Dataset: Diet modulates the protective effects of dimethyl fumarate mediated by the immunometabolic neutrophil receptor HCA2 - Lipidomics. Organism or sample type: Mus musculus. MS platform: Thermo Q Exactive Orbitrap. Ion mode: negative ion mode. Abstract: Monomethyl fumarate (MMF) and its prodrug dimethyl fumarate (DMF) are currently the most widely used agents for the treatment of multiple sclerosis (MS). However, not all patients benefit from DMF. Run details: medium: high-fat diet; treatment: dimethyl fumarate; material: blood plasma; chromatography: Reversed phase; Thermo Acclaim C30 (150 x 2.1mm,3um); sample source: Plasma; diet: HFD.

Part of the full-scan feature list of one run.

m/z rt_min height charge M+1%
769.560 11.63 2.3e5 - -
1626.208 11.63 1.7e5 - -
1628.213 11.63 1.1e5 - -
878.516 11.68 7.9e5 - -
1528.132 11.68 6.1e5 1 93
1802.178 11.68 4.5e5 1 109
780.593 11.68 4.1e5 1 48
1597.124 11.68 3.9e5 - -
934.617 11.68 2.6e5 - -
1783.113 11.68 2.4e5 - -
1939.157 11.68 1.8e5 - -
1653.226 11.68 1.3e5 - -
2006.141 11.68 7.5e4 - -
1734.190 11.73 7.6e5 1 111
1646.135 11.73 6.6e5 1 121
1554.147 11.73 4.6e5 1 96
1714.119 11.73 4.0e5 1 89
897.598 11.73 3.1e5 - -
1870.165 11.73 2.7e5 1 106
2570.787 11.73 2.2e5 1 142
818.535 11.73 2.2e5 - -
1676.224 11.73 2.1e5 1 120
1690.214 11.73 2.0e5 1 105
2638.772 11.73 1.9e5 1 110
880.725 11.73 1.8e5 - -
1656.224 11.73 1.8e5 - -
728.562 11.73 1.8e5 - -
1988.165 11.73 1.5e5 - -
2588.762 11.73 8.5e4 - -
1074.540 11.73 6.5e4 - -
1852.190 11.79 8.0e5 1 92
913.581 11.79 5.6e5 - -
1643.205 11.79 4.9e5 - -
758.572 11.79 4.8e5 1 37
870.580 11.79 4.7e5 1 59
2596.802 11.79 4.2e5 1 83
2529.822 11.79 3.9e5 - -
1920.178 11.79 3.8e5 1 92
2527.810 11.79 3.3e5 - -
2503.811 11.79 3.1e5 1 102
